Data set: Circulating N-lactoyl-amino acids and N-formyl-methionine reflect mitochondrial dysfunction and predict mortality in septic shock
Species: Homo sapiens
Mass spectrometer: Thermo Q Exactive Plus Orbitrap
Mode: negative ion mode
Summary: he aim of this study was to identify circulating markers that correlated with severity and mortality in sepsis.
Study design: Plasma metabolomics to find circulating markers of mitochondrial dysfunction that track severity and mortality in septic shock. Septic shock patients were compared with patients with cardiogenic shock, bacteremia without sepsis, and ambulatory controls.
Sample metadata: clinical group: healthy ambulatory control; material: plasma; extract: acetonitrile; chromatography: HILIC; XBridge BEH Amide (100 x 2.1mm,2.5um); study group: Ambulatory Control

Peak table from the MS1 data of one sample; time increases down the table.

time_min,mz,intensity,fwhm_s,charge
8.05,258.082,3.4e4,15,-
8.05,347.070,3.3e4,11,-
8.05,193.035,2.3e4,95,-
8.07,369.198,3.9e5,11,1
8.07,195.086,3.8e5,13,1
8.07,277.090,2.3e5,15,1
8.07,337.111,2.0e5,13,-
8.07,347.216,1.9e5,11,1
8.07,305.048,1.7e5,16,-
8.07,375.067,1.3e5,12,-
8.07,174.102,1.1e5,13,-
8.07,451.201,1.0e5,10,-
8.07,156.078,9.1e4,15,-
8.07,391.041,7.4e4,15,-
8.07,521.328,7.3e4,7,1
8.07,178.059,6.9e4,11,-
8.07,489.157,5.9e4,11,-
8.07,397.048,5.2e4,9,-
8.07,445.193,5.0e4,10,-
8.07,231.063,4.7e4,15,-
8.07,309.037,4.4e4,15,-
8.07,487.178,4.3e4,17,-
8.07,391.180,3.4e4,7,-
8.07,565.292,3.1e4,9,-
8.07,533.205,3.0e4,9,-
8.07,317.083,2.8e4,21,-
8.07,171.075,2.7e4,30,-
8.07,473.183,2.5e4,6,-
8.09,293.064,3.2e5,17,1
8.09,271.082,2.5e5,15,1
8.09,327.177,7.1e4,9,-
8.09,467.175,7.1e4,11,-
8.09,385.173,4.2e4,10,-
8.09,413.023,4.2e4,18,-
8.09,127.051,3.7e4,23,-
8.09,211.060,3.6e4,13,-
8.09,299.074,2.6e4,7,-
8.09,144.030,2.6e4,196,-
8.11,94.981,6.8e5,131,-
8.11,107.046,1.7e5,85,-
8.11,189.125,1.0e5,10,-
8.11,126.017,9.9e4,285,-
8.11,118.051,7.8e4,86,-
8.11,95.981,4.2e4,126,-
8.11,221.031,3.7e4,33,-
8.11,235.079,3.4e4,13,-
8.11,184.994,3.0e4,27,-
8.11,540.088,2.8e4,21,-
8.13,145.062,3.9e5,86,1
8.13,104.036,1.0e5,86,-
8.13,197.093,3.9e4,25,-
8.13,509.160,2.6e4,15,-
8.13,503.141,2.3e4,10,-
8.15,341.192,2.0e5,12,1
8.15,355.208,5.3e4,7,-
8.15,155.046,5.2e4,104,-
8.15,105.019,4.2e4,112,-
8.15,230.076,3.6e4,13,-
8.15,201.027,3.1e4,79,-
8.15,178.072,2.8e4,118,-
8.15,281.110,2.6e4,10,-
8.15,327.105,2.4e4,7,-
8.15,398.124,2.4e4,18,-
8.15,132.080,2.3e4,11,-
8.15,133.034,2.3e4,53,-
8.17,293.176,1.8e5,267,1
8.17,185.091,1.7e5,18,-
8.17,333.079,1.5e5,11,-
8.17,331.100,6.2e4,13,-
8.17,279.073,5.6e4,10,-
8.17,325.162,5.2e4,15,-
8.17,331.182,4.7e4,11,-
8.17,461.151,4.4e4,9,-
8.17,361.111,4.1e4,15,-
8.17,241.086,3.5e4,16,-
8.17,146.966,3.1e4,25,-
8.17,115.921,2.9e4,17,-
8.17,192.088,2.8e4,48,-
8.17,379.031,2.7e4,12,-
8.17,283.133,2.7e4,18,-
8.19,313.186,1.4e5,15,1
8.19,146.095,1.1e5,12,-
8.19,313.090,1.1e5,13,-
8.19,267.094,8.0e4,16,-
8.19,241.117,6.4e4,11,-
8.19,423.195,5.7e4,12,-
8.19,397.041,4.5e4,18,-
8.19,327.201,4.5e4,10,-
8.19,199.106,4.0e4,12,-
8.19,243.075,3.9e4,17,-
8.21,229.081,5.2e4,15,-
8.21,299.170,4.4e4,20,-
8.21,385.017,3.7e4,19,-
8.23,203.057,3.1e4,22,-
8.25,227.102,2.3e5,26,-
8.25,265.057,1.7e5,20,-
8.25,347.060,6.2e4,20,-
8.25,363.034,2.5e4,19,-
8.25,369.042,2.5e4,20,-
8.25,187.061,2.4e4,129,-
8.27,309.105,4.9e4,15,-
8.27,251.042,3.1e4,33,-
8.27,349.097,3.1e4,17,-
8.27,281.031,2.5e4,18,-
8.27,333.066,2.3e4,17,-
8.37,228.105,2.5e4,27,-
8.40,114.936,4.9e4,276,-
8.42,234.922,2.7e4,84,-
8.56,78.959,4.9e5,354,-
8.56,173.130,7.1e4,11,-
8.56,433.026,3.4e4,74,-
8.59,116.934,2.6e4,136,-
8.61,147.947,3.3e4,271,-
8.63,191.011,8.3e4,31,-
8.63,448.989,2.9e4,112,-
8.63,295.005,2.4e4,210,-
8.65,236.870,4.9e4,205,-
8.73,270.943,2.6e4,166,-
8.75,191.108,3.6e4,56,-
8.77,344.208,2.4e4,10,-
8.82,116.929,7.2e5,19,-
8.84,90.028,4.6e4,436,-
8.88,182.013,3.1e4,193,-
8.90,508.001,9.6e4,69,-
8.90,465.991,6.5e4,65,-
8.92,346.000,3.9e5,57,-
8.92,91.030,2.2e5,87,-
8.92,343.978,1.2e5,53,-
8.92,191.013,8.8e4,32,-
8.92,286.974,5.5e4,193,-
8.92,479.928,2.6e4,60,-
8.92,359.990,2.4e4,66,-
8.94,485.936,8.6e4,69,-
8.94,688.997,7.0e4,42,1
8.94,427.001,4.0e4,50,-
8.94,190.931,3.3e4,32,-
8.94,162.893,2.7e4,168,-
8.94,343.961,2.7e4,50,-
8.96,293.998,4.2e4,48,-
8.96,190.018,3.3e4,49,-
8.96,464.957,2.9e4,62,-
8.99,112.040,8.1e4,121,-
8.99,112.012,5.3e4,83,-
8.99,567.939,4.7e4,69,-
8.99,120.038,4.3e4,500,-
8.99,561.931,3.8e4,67,-
8.99,523.975,3.3e4,65,-
8.99,658.068,2.6e4,47,-
8.99,237.092,2.6e4,163,-
8.99,605.895,2.4e4,58,-
9.01,461.965,1.1e5,69,-
9.01,237.871,7.9e4,222,-
9.01,300.005,7.1e4,52,-
9.01,583.913,5.9e4,46,-
9.01,239.872,5.3e4,182,-
9.01,345.016,4.1e4,45,-
9.01,226.976,2.3e4,53,-
9.01,177.903,2.3e4,78,-
9.03,88.988,3.6e5,47,-
9.03,240.871,1.2e5,218,-
9.03,191.032,3.9e4,84,-
9.03,184.986,3.5e4,79,-
9.03,344.209,3.5e4,23,-
9.03,274.891,3.1e4,47,-
9.03,501.910,2.3e4,74,-
9.05,191.011,1.1e5,77,-
9.05,105.047,6.3e4,446,-
9.07,343.974,1.5e5,53,-
9.07,238.870,8.9e4,200,-
9.07,234.872,8.7e4,176,-
9.07,710.979,6.6e4,42,-
9.07,242.873,5.1e4,200,-
9.07,590.005,4.4e4,56,-
9.07,343.780,3.3e4,28,-
9.09,425.998,2.7e5,66,-
9.09,463.954,1.9e5,73,-
9.09,191.027,8.8e4,64,-
9.09,543.968,5.6e4,71,-
9.09,116.983,4.4e4,96,-
9.09,86.001,3.8e4,52,-
9.11,294.994,1.5e5,52,-
9.11,344.017,1.3e5,53,-
9.11,344.013,9.3e4,47,-
9.11,103.921,3.9e4,48,-
9.11,625.971,3.1e4,34,-
9.11,389.061,2.3e4,102,-
9.13,92.975,3.6e4,477,-
9.13,477.939,3.3e4,52,-
9.20,91.030,2.0e5,9,-
9.22,288.950,3.4e4,101,-
9.22,118.999,3.1e4,118,-
9.22,344.029,2.9e4,58,-
9.24,190.036,3.3e5,76,1
9.24,157.994,2.6e4,41,-
9.28,200.986,2.0e5,118,-
9.28,372.971,3.5e4,52,-
9.28,483.946,2.9e4,89,-
9.28,124.991,2.3e4,187,-
9.30,143.916,1.6e5,362,-
9.30,273.891,1.3e5,77,-
